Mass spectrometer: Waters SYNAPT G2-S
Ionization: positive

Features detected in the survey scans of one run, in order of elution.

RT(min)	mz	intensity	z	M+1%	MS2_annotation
2.70	537.168	1.6e3	-	-
2.78	831.679	1.5e3	-	-
2.84	780.148	2.3e3	-	-
2.92	277.104	2.4e3	-	-
2.97	150.113	3.6e3	-	-
2.97	537.163	1.7e3	-	-
3.25	706.129	1.8e3	-	-
3.31	112.896	5.5e3	-	-
3.31	114.893	2.7e3	-	-
3.39	139.915	2.3e3	-	-
3.73	612.179	4.8e3	1	41
3.87	845.694	2.2e3	-	-
4.07	551.631	1.7e3	-	-
4.13	536.163	3.3e3	-	-
4.13	302.196	1.5e3	-	-
4.26	750.560	1.6e3	1	30
4.60	365.156	3.4e3	-	-
4.60	453.207	2.3e3	-	-
4.68	321.130	2.9e3	-	-
4.68	409.181	2.5e3	-	-
4.82	209.154	3.0e3	-	-
4.94	226.180	4.1e3	-	-
5.83	360.168	1.5e3	-	-
5.89	613.227	4.5e3	1	35
5.97	551.306	4.9e3	1	43
6.17	750.559	3.2e3	1	55
6.25	721.503	5.3e3	-	-
6.25	360.173	1.8e3	-	-
6.36	176.128	1.4e3	-	-
6.64	360.169	1.5e3	-	-
6.72	200.176	3.0e3	-	-
6.72	179.035	1.4e3	-	-
6.84	222.169	1.6e3	-	-
6.98	287.244	2.1e3	-	-
6.98	129.102	1.8e3	-	-
7.06	217.104	4.0e3	-	-
7.06	111.092	1.7e3	-	-
7.06	103.039	1.6e3	-	-
7.06	276.156	1.5e3	-	-
7.12	162.112	1.8e4	1	8
7.12	284.136	4.6e3	-	-
7.12	281.050	4.1e3	-	-
7.12	178.144	3.4e3	-	-
7.12	843.677	2.9e3	1	53
7.12	701.406	2.7e3	1	43
7.12	817.662	2.6e3	1	46
7.12	252.170	2.5e3	-	-
7.12	779.146	2.3e3	-	-
7.12	233.078	2.2e3	-	-
7.12	831.678	2.2e3	1	44
7.12	803.646	2.1e3	1	51
7.12	382.253	1.9e3	-	-
7.12	322.211	1.8e3	-	-
7.12	204.113	1.7e3	-	-
7.12	415.035	1.6e3	-	-
7.12	465.343	1.5e3	1	42
7.12	271.200	1.5e3	-	-
7.20	832.237	2.2e4	1	80
7.20	760.217	1.2e4	1	49
7.20	194.154	4.3e3	1	15
7.20	332.172	3.7e3	-	-
7.20	815.645	2.4e3	1	47
7.20	166.107	1.9e3	-	-
7.26	169.133	5.9e3	-	-
7.26	226.143	2.3e3	-	-
7.26	290.207	2.2e3	-	-
7.26	829.663	1.9e3	1	67
7.26	375.216	1.9e3	-	-
7.26	302.243	1.8e3	-	-
7.26	256.964	1.8e3	-	-
7.26	310.200	1.8e3	-	-
7.26	294.215	1.7e3	-	-
7.26	272.196	1.6e3	-	-
7.26	457.268	1.6e3	-	-
7.26	323.195	1.5e3	-	-
7.32	292.201	2.2e4	1	22	C16H26N3O2+
7.32	246.181	9.8e3	1	14
7.32	275.174	8.4e3	1	21
7.32	243.170	3.7e3	-	-
7.32	204.102	3.6e3	-	-
7.32	314.183	3.1e3	-	-
7.32	156.042	3.1e3	-	-
7.32	309.218	2.6e3	-	-
7.32	731.133	1.7e3	-	-
7.32	780.147	1.5e3	-	-
7.32	189.134	1.4e3	-	-
7.40	357.248	5.1e4	1	19
7.40	330.157	2.8e4	1	19
7.40	308.217	6.4e3	-	-
7.40	355.069	6.1e3	1	36
7.40	129.138	3.4e3	-	-
7.40	429.087	3.2e3	1	39
7.40	151.625	3.1e3	-	-
7.40	298.186	3.0e3	-	-
7.40	112.112	3.0e3	-	-
7.40	341.017	2.8e3	-	-
7.40	224.128	2.6e3	-	-
7.40	239.113	2.3e3	-	-
7.40	429.238	2.2e3	-	-
7.40	841.663	2.0e3	-	-
7.40	845.696	1.9e3	1	57
7.40	179.127	1.7e3	-	-
7.40	437.311	1.6e3	-	-
7.40	375.222	1.6e3	-	-
7.40	282.051	1.4e3	-	-
7.40	150.112	1.4e3	-	-
7.40	832.673	1.4e3	1	36
7.60	222.170	5.0e3	-	-
7.60	176.128	3.1e3	-	-
7.60	120.982	1.6e3	-	-
7.60	181.033	1.5e3	-	-
7.68	179.035	3.0e3	-	-
7.68	751.229	2.4e3	-	-
7.73	721.503	4.6e3	1	42
7.87	395.204	1.0e4	1	24
7.93	134.117	1.4e4	-	-
7.93	118.086	8.7e3	-	-
7.93	190.143	3.6e3	1	12
7.93	160.901	3.3e3	-	-
8.01	176.875	4.8e3	-	-
8.01	120.102	1.6e3	-	-
8.07	284.156	1.6e3	-	-
8.15	164.128	2.3e3	-	-
8.21	256.964	2.0e3	-	-
8.21	191.139	1.5e3	-	-
8.21	178.873	1.4e3	-	-
8.27	171.149	1.7e5	1	9
8.27	188.175	1.5e5	1	10
8.27	100.076	7.8e4	1	6
8.27	357.248	4.9e4	1	19
8.27	170.165	3.0e3	-	-
8.27	210.157	1.6e3	-	-
8.35	117.102	1.6e4	1	6
8.35	428.283	1.9e3	-	-
8.41	139.050	2.4e3	-	-
8.49	442.745	2.4e3	-	-
8.49	837.230	1.9e3	-	-
8.49	143.118	1.5e3	-	-
8.55	188.139	5.4e3	1	10
8.55	281.050	4.2e3	-	-
8.55	341.017	3.5e3	-	-
8.55	429.087	2.7e3	-	-
8.55	226.143	2.2e3	-	-
8.55	357.067	1.7e3	-	-
8.55	323.195	1.7e3	-	-
8.55	221.084	1.4e3	-	-
8.63	571.833	3.8e3	2	73
8.63	148.096	1.4e3	-	-
8.69	194.117	3.7e3	-	-
8.69	164.091	2.1e3	-	-
8.69	503.105	1.4e3	-	-
8.69	817.658	1.4e3	1	43
8.75	194.154	5.1e3	-	-
8.75	415.035	1.8e3	-	-
8.75	429.237	1.6e3	-	-
8.75	339.227	1.5e3	-	-
8.83	182.092	1.6e3	-	-
8.83	843.677	1.6e3	1	53
8.89	144.102	2.2e3	-	-
8.89	309.217	2.2e3	-	-
8.97	260.196	5.7e3	1	23
8.97	663.449	2.8e3	-	-
8.97	354.201	2.5e3	-	-
8.97	325.211	1.5e3	-	-
9.03	832.237	2.3e4	1	74
9.03	758.218	2.3e4	1	76
9.03	224.128	3.0e3	-	-
9.03	308.185	3.0e3	-	-
9.03	407.204	1.7e3	-	-
9.03	831.679	1.4e3	-	-
9.11	185.128	2.6e3	-	-
9.11	356.069	2.2e3	-	-
9.11	297.216	1.9e3	-	-
9.11	252.169	1.6e3	-	-
9.11	763.213	1.4e3	1	33
9.17	369.248	4.0e4	1	21
9.17	836.233	4.8e3	-	-
9.17	427.251	1.9e3	-	-
9.17	327.199	1.6e3	-	-
9.23	409.280	2.1e3	-	-
9.23	815.642	1.5e3	1	38
9.31	187.144	3.1e3	-	-
9.37	298.186	3.2e3	1	24
9.45	282.051	1.4e3	-	-
9.51	376.169	2.0e3	-	-
9.51	241.154	1.5e3	-	-
9.59	175.119	1.7e4	1	11
9.59	761.217	6.7e3	-	-
9.59	116.070	2.5e3	-	-
9.59	130.097	1.6e3	-	-
9.65	246.180	5.3e3	-	-
9.65	158.092	2.7e3	-	-
9.65	283.167	1.9e3	-	-
9.71	381.078	1.3e4	1	17
9.71	365.104	5.5e3	-	-
9.71	385.127	2.0e3	-	-
9.71	321.057	1.9e3	-	-
9.85	333.085	2.2e3	-	-
9.93	104.107	3.5e4	-	-
9.93	258.109	3.3e4	1	9	C8H21NO6P+
